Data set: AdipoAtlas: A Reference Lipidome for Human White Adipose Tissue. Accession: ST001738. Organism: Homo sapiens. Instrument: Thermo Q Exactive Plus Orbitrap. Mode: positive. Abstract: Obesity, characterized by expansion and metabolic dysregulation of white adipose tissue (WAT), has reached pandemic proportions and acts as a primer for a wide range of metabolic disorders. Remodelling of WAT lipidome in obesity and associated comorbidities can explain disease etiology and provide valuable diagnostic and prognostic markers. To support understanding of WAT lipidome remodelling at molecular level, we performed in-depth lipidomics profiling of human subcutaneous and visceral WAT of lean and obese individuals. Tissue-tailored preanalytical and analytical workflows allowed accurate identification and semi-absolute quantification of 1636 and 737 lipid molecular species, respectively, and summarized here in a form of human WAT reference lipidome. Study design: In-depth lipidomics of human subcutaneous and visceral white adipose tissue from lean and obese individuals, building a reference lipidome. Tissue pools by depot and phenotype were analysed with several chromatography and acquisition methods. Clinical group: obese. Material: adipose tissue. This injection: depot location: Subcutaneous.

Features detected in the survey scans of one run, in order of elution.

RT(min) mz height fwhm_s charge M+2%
43.12 149.023 3.3e6 9 - -
43.19 141.000 8.7e6 10 - -
43.19 103.956 5.6e6 6 - -
43.20 158.027 2.8e7 5 - -
43.20 144.982 2.2e7 3 - -
43.22 159.011 2.4e6 5 - -
43.23 214.095 2.0e6 17 - -
43.25 146.980 1.1e7 16 - -
43.28 103.956 5.7e6 5 - -
43.28 105.954 2.6e6 9 1 -
43.29 144.982 2.3e7 2 - -
43.29 159.011 2.5e6 7 - -
43.30 149.023 3.3e6 3 - -
43.33 144.982 2.3e7 3 - -
43.34 141.000 9.0e6 6 - -
43.36 226.951 4.1e6 17 - -
43.36 149.023 3.3e6 4 - -
43.38 146.980 1.0e7 3 - -
43.39 103.956 5.7e6 5 - -
43.41 158.027 2.8e7 10 - -
43.41 144.982 2.2e7 6 - -
43.41 215.089 2.6e6 11 - -
43.42 214.095 2.2e6 13 1 3
43.44 149.023 3.3e6 4 - -
43.47 212.074 2.6e6 467 - -
43.48 149.023 3.4e6 6 - -
43.50 141.000 8.6e6 4 - -
43.51 159.011 2.2e6 3 - -
43.53 144.982 2.3e7 10 - -
43.53 146.980 1.1e7 9 1 -
43.54 158.027 2.9e7 9 1 -
43.54 103.956 5.9e6 6 - -
43.54 105.954 2.9e6 8 - -
43.55 214.084 2.6e6 17 - -
43.56 226.951 3.9e6 5 - -
43.57 214.095 2.1e6 17 - -
43.60 103.956 5.7e6 6 - -
43.61 226.951 4.0e6 4 - -
43.61 159.011 2.5e6 7 - -
43.63 144.982 2.2e7 2 - -
43.67 144.982 2.3e7 6 - -
43.68 226.951 4.0e6 6 - -
43.69 149.023 3.2e6 8 - -
43.69 214.084 2.5e6 11 - -
43.70 146.980 1.1e7 8 - -
43.71 159.011 2.1e6 5 - -
43.72 214.084 2.3e6 9 - -
43.74 158.027 2.6e7 3 - -
43.75 149.023 3.1e6 3 - -
43.75 177.055 2.3e6 46 - -
43.76 141.000 9.2e6 15 - -
43.76 103.956 5.8e6 7 - -
43.76 105.954 2.9e6 14 - -
43.79 164.013 3.4e6 18 - -
43.79 159.011 2.6e6 8 - -
43.79 214.095 2.0e6 15 - -
43.80 145.017 2.5e6 6 - -
43.81 226.951 4.0e6 5 - -
43.81 149.023 3.3e6 3 - -
43.81 103.956 5.7e6 3 - -
43.82 214.084 2.9e6 10 - -
43.85 146.980 1.0e7 7 - -
43.87 214.095 2.1e6 11 - -
43.89 105.954 2.6e6 6 1 -
43.89 145.017 2.5e6 5 - -
43.90 158.027 2.8e7 3 - -
43.92 226.951 4.2e6 2 - -
43.93 214.084 2.5e6 8 - -
43.95 146.980 1.0e7 3 - -
43.96 158.027 2.7e7 3 - -
43.96 103.956 5.8e6 10 - -
43.96 149.023 3.3e6 9 - -
43.97 100.076 4.6e6 9 - -
43.99 159.011 2.4e6 5 - -
44.01 146.980 1.1e7 4 1 -
44.01 214.095 2.6e6 9 - -
44.02 214.085 2.5e6 12 - -
44.04 141.000 8.5e6 16 - -
44.05 158.027 2.8e7 4 1 -
44.06 103.956 6.1e6 7 - -
44.06 217.089 2.0e6 295 - -
44.08 145.017 2.4e6 5 - -
44.09 226.951 4.0e6 4 - -
44.12 214.095 2.1e6 15 1 -
44.14 214.085 2.4e6 7 - -
44.15 158.027 2.9e7 10 - -
44.15 144.982 2.4e7 3 1 44
44.15 226.951 4.1e6 8 - -
44.16 103.956 6.1e6 5 - -
44.18 145.017 2.3e6 8 - -
44.21 144.982 2.3e7 4 - -
44.21 100.076 4.4e6 8 - -
44.21 159.011 2.7e6 12 - -
44.23 146.980 1.1e7 6 - -
44.23 149.023 3.1e6 4 - -
44.23 105.954 2.7e6 6 - -
44.24 214.084 2.8e6 12 - -
44.27 159.011 2.4e6 6 - -
44.28 164.013 3.2e6 21 - -
44.28 214.095 2.0e6 15 1 -
44.29 103.956 5.7e6 2 - -
44.29 226.951 4.1e6 7 - -
44.32 146.980 1.0e7 3 - -
44.32 149.023 3.3e6 4 - -
44.35 144.982 2.4e7 10 - -
44.35 146.980 1.1e7 3 - -
44.35 105.954 2.7e6 4 - -
44.36 103.956 6.2e6 4 - -
44.36 215.089 2.7e6 105 - -
44.37 214.085 1.9e6 5 - -
44.38 141.000 8.5e6 7 - -
44.40 149.023 3.1e6 6 - -
44.40 105.954 2.5e6 3 - -
44.41 214.084 2.4e6 10 - -
44.43 144.982 2.3e7 3 - -
44.44 214.095 2.3e6 11 1 4
44.44 144.982 2.4e7 2 - -
44.45 146.980 1.1e7 6 - -
44.45 226.951 4.3e6 9 - -
44.47 141.000 8.6e6 5 - -
44.48 159.011 2.8e6 10 - -
44.48 214.084 2.2e6 7 - -
44.51 146.980 1.1e7 9 - -
44.52 144.982 2.3e7 4 - -
44.52 141.000 8.6e6 5 - -
44.53 105.954 2.6e6 4 - -
44.55 214.084 3.0e6 17 - -
44.56 144.982 2.3e7 4 - -
44.57 103.956 5.8e6 6 - -
44.57 158.027 2.9e7 17 - -
44.59 214.095 2.1e6 9 - -
44.60 159.011 2.5e6 5 1 7
44.61 214.085 2.5e6 4 - -
44.62 103.956 5.7e6 4 - -
44.62 105.954 2.6e6 6 - -
44.64 144.982 2.4e7 3 - -
44.68 103.956 5.7e6 2 - -
44.69 105.954 2.9e6 4 - -
44.69 159.011 2.6e6 6 - -
44.70 158.027 2.8e7 6 1 -
44.73 146.980 1.1e7 3 - -
44.74 214.095 2.2e6 14 - -
44.76 144.982 2.3e7 4 - -
44.76 146.980 1.1e7 4 - -
44.76 164.013 3.2e6 12 - -
44.78 141.000 8.6e6 19 - -
44.80 145.017 2.6e6 14 - -
44.80 159.011 2.4e6 8 - -
44.82 226.951 4.3e6 12 - -
44.83 214.084 2.5e6 12 - -
44.83 158.027 2.9e7 10 - -
44.84 226.951 4.2e6 4 - -
44.89 103.956 6.0e6 5 - -
44.89 199.189 2.3e6 71 1 -
44.91 105.954 2.8e6 4 - -
44.92 214.095 2.7e6 69 - -
44.94 146.980 1.0e7 13 - -
44.94 141.000 8.6e6 6 - -
44.94 103.956 6.2e6 3 1 -
44.95 144.982 2.3e7 10 - -
44.96 159.011 2.5e6 10 - -
44.97 164.013 2.9e6 5 - -
44.98 158.027 2.8e7 3 - -
44.98 145.017 2.4e6 5 - -
44.99 103.956 6.1e6 3 - -
44.99 214.085 2.5e6 17 - -
45.00 141.000 8.9e6 6 - -
45.01 149.023 3.2e6 6 - -
45.02 164.013 3.0e6 4 - -
45.04 105.954 2.7e6 3 - -
45.05 144.982 2.5e7 5 - -
45.05 103.956 6.0e6 9 - -
45.06 214.085 2.6e6 13 - -
45.08 105.954 2.7e6 4 - -
45.08 177.055 2.3e6 80 - -
45.09 149.023 3.5e6 9 - -
45.10 158.027 2.7e7 7 - -
45.11 164.013 3.2e6 3 - -
45.12 145.017 2.5e6 16 - -
45.13 159.011 2.4e6 5 - -
45.17 158.027 2.8e7 4 - -
45.17 141.000 8.4e6 8 - -
45.17 105.954 2.8e6 6 - -
45.21 103.956 6.3e6 4 - -
45.21 226.951 4.4e6 29 - -
45.22 159.011 2.6e6 5 - -
45.23 144.982 2.3e7 3 1 49
45.23 199.189 2.4e6 22 1 -
45.24 158.027 3.0e7 4 - -
45.24 141.000 9.0e6 8 - -
45.24 236.072 5.7e6 1173 - -
45.24 105.954 2.8e6 3 - -
45.27 159.011 2.3e6 3 - -
45.27 125.986 2.0e6 5 - -
45.28 214.084 2.5e6 11 - -
45.28 105.954 2.5e6 3 - -
45.33 103.956 5.8e6 4 - -
45.34 144.982 2.4e7 7 - -
45.34 159.011 2.3e6 3 - -
45.34 226.951 4.2e6 9 - -
45.35 105.954 2.7e6 5 - -
45.39 100.076 4.8e6 38 - -
45.39 288.922 2.2e6 1096 - -
45.39 159.011 2.2e6 3 - -
45.40 103.956 6.1e6 3 - -
45.41 145.017 2.4e6 6 - -
45.41 159.011 2.2e6 4 - -
45.43 158.027 2.8e7 14 1 -
45.44 141.000 8.7e6 11 - -
45.44 103.956 6.0e6 3 - -
45.45 214.084 2.6e6 8 - -
45.47 145.017 2.5e6 3 - -
45.47 159.011 2.3e6 7 - -
45.52 177.055 2.1e6 10 - -
45.52 125.986 2.0e6 12 - -
45.53 141.000 8.7e6 5 - -
45.53 105.954 3.2e6 3 - -
45.53 100.076 4.5e6 36 - -
45.55 226.951 4.1e6 8 - -
45.55 159.011 2.5e6 5 - -
45.56 164.013 3.6e6 9 - -
45.58 144.982 2.4e7 8 - -
45.58 103.956 6.5e6 4 - -
45.62 158.027 2.9e7 3 - -
45.62 141.000 8.9e6 5 - -
45.63 226.951 3.9e6 3 - -
45.68 103.956 6.0e6 4 - -
45.69 159.011 2.2e6 5 - -
45.71 214.084 2.2e6 11 - -
45.72 226.951 4.0e6 6 - -
45.73 159.011 2.3e6 5 - -
45.73 125.986 1.9e6 5 - -
45.74 146.980 1.1e7 8 - -
45.76 158.027 2.8e7 7 - -
45.79 141.000 8.9e6 10 - -
45.79 103.956 6.3e6 6 - -
45.79 217.089 2.1e6 214 1 -
45.81 158.027 2.8e7 7 1 5
45.85 226.951 4.1e6 4 - -
45.85 141.000 8.4e6 6 - -
45.85 103.956 6.0e6 3 - -
45.85 214.084 2.4e6 9 - -
45.86 146.980 1.1e7 10 - -
45.87 159.011 2.1e6 3 - -
45.89 149.023 3.5e6 38 - -
45.90 103.956 5.3e6 2 - -
45.90 145.017 2.4e6 9 - -
45.91 164.013 2.8e6 6 - -
45.91 125.986 2.1e6 10 - -
45.95 158.027 2.8e7 8 1 -
45.96 146.980 1.2e7 5 1 -
45.98 141.000 8.4e6 4 - -
46.00 177.055 2.2e6 39 - -
46.01 149.023 3.4e6 4 - -
46.02 214.084 3.0e6 10 - -
46.04 144.982 2.3e7 3 - -
46.07 144.982 2.5e7 4 - -
46.08 103.956 6.4e6 8 - -
46.08 105.954 2.9e6 26 1 -
46.10 146.980 1.1e7 9 - -
46.10 214.084 2.7e6 20 - -
46.10 215.089 2.7e6 205 - -
46.11 159.011 2.6e6 11 - -
46.14 164.013 3.3e6 15 - -
46.14 105.954 3.0e6 2 - -
46.15 144.982 2.5e7 11 - -
46.15 125.986 2.1e6 9 - -
46.17 158.027 2.7e7 3 - -
46.17 105.954 2.9e6 8 - -
46.18 226.951 4.1e6 5 - -
46.20 158.027 2.8e7 5 - -
46.20 103.956 6.6e6 3 - -
46.20 149.023 3.4e6 11 - -
46.21 146.980 1.1e7 5 - -
46.22 141.000 9.0e6 12 - -
46.22 145.017 2.6e6 16 - -
46.26 146.980 1.1e7 3 - -
46.28 105.954 2.8e6 3 - -
46.28 214.085 2.4e6 2 - -
46.32 100.076 4.4e6 7 - -
46.33 159.011 2.5e6 6 - -
46.34 103.956 6.0e6 4 - -
46.34 145.017 2.5e6 4 - -
46.35 149.023 3.1e6 5 - -
46.37 214.084 2.5e6 8 - -
46.37 145.017 2.2e6 2 - -
46.40 158.027 2.9e7 10 1 -
46.40 146.980 1.2e7 9 - -
46.40 105.954 3.0e6 13 - -
46.41 144.982 2.4e7 12 - -
46.41 149.023 3.1e6 2 - -
46.41 177.055 2.2e6 21 - -
46.42 226.952 3.7e6 3 - -
46.44 214.084 2.4e6 5 - -
46.46 226.951 4.0e6 12 - -
46.47 146.980 1.2e7 3 - -
46.47 100.076 4.7e6 9 - -
46.47 125.986 2.0e6 13 - -
46.48 145.017 2.6e6 7 - -
46.49 158.027 2.7e7 5 - -
46.49 141.000 8.7e6 9 - -
46.51 144.982 2.5e7 4 1 -
46.53 214.095 2.4e6 64 1 -
46.54 164.013 3.6e6 13 - -
46.54 159.011 2.3e6 2 - -
46.55 103.956 5.9e6 3 - -
46.55 149.023 3.2e6 7 - -
46.55 214.085 2.3e6 7 - -
46.56 158.027 2.9e7 8 1 5
46.59 164.013 3.2e6 3 - -
46.59 145.017 2.4e6 3 - -
46.60 146.980 1.1e7 4 - -
46.60 103.956 5.8e6 5 - -
46.61 141.000 8.0e6 4 - -
46.62 226.951 4.2e6 7 - -
46.62 159.011 2.4e6 7 - -
46.63 214.084 2.6e6 11 - -
46.65 141.000 8.4e6 2 - -
46.67 103.956 6.2e6 4 - -
46.67 105.954 2.9e6 10 - -
46.67 145.017 2.4e6 6 - -
46.68 141.000 8.3e6 5 - -
46.68 125.986 2.1e6 8 - -
46.70 226.951 3.9e6 8 - -
46.70 177.055 2.2e6 27 - -
46.71 105.954 2.8e6 2 - -
46.72 100.076 4.5e6 30 - -
46.72 164.013 3.6e6 7 - -
46.74 144.982 2.5e7 4 - -
46.75 214.084 2.4e6 7 - -
46.76 141.000 8.0e6 4 - -
46.76 159.011 2.8e6 7 - -
46.81 158.027 2.7e7 5 - -
46.81 149.023 3.3e6 7 - -
46.81 105.954 3.0e6 17 - -
46.81 146.980 1.2e7 13 - -
46.85 158.027 2.6e7 3 - -
46.85 144.982 2.6e7 2 - -
46.86 164.013 3.4e6 6 - -
46.86 214.084 2.6e6 10 - -
46.87 146.980 1.1e7 2 - -
46.91 144.982 2.4e7 2 - -
46.91 103.956 6.5e6 3 - -
46.92 146.980 1.2e7 7 - -
46.93 149.023 3.4e6 40 - -
46.93 125.986 2.0e6 6 - -
46.93 144.982 2.6e7 7 - -
46.93 103.956 6.6e6 4 - -
46.93 214.085 2.5e6 13 - -
46.99 226.952 3.9e6 4 - -
47.00 164.013 3.6e6 8 - -
47.00 159.011 3.0e6 4 - -
47.04 146.980 1.1e7 3 1 -
47.04 103.956 6.3e6 5 - -
47.04 226.951 4.0e6 4 - -
47.04 214.095 2.1e6 2 - -
47.05 159.011 2.4e6 3 - -
47.06 158.027 2.7e7 2 - -
47.07 125.986 2.0e6 6 - -
47.08 103.956 6.3e6 3 - -
47.08 105.954 3.0e6 3 - -
47.08 214.084 2.8e6 12 - -
47.09 158.027 2.9e7 3 1 5
47.09 144.982 2.5e7 5 - -
47.10 226.951 3.7e6 3 - -
47.13 159.011 2.1e6 4 - -
47.13 214.095 2.5e6 9 - -
47.14 146.980 1.1e7 6 1 -
47.15 141.000 8.3e6 7 - -
47.16 158.027 2.8e7 4 - -
47.17 105.954 2.9e6 4 - -
47.18 125.986 2.0e6 4 - -
47.19 103.956 6.4e6 3 - -
47.19 145.017 2.7e6 15 - -
47.21 105.954 2.9e6 3 - -
47.22 159.011 2.2e6 4 - -
47.22 214.095 2.2e6 9 1 -
47.24 158.027 2.7e7 3 - -
47.25 125.986 2.0e6 5 - -
47.25 214.085 2.1e6 11 - -
47.27 144.982 2.5e7 2 - -
47.27 146.980 1.2e7 13 - -
47.27 141.000 8.7e6 11 - -
47.27 103.956 6.3e6 4 - -
47.27 105.954 3.0e6 8 - -
47.27 214.095 2.1e6 15 - -
47.28 164.013 3.3e6 13 - -
47.30 159.011 2.6e6 11 - -
47.30 145.017 2.4e6 6 - -
47.31 199.189 2.4e6 88 - -
47.32 103.956 6.2e6 3 - -
47.32 226.951 4.1e6 18 - -
47.38 158.027 2.6e7 4 - -
47.39 158.027 2.8e7 4 - -
47.39 146.980 1.2e7 3 1 -
47.39 141.000 8.5e6 4 - -
47.39 103.956 6.5e6 6 - -
47.42 214.084 2.6e6 18 - -
47.44 146.980 1.1e7 3 - -
47.45 214.085 2.0e6 2 - -
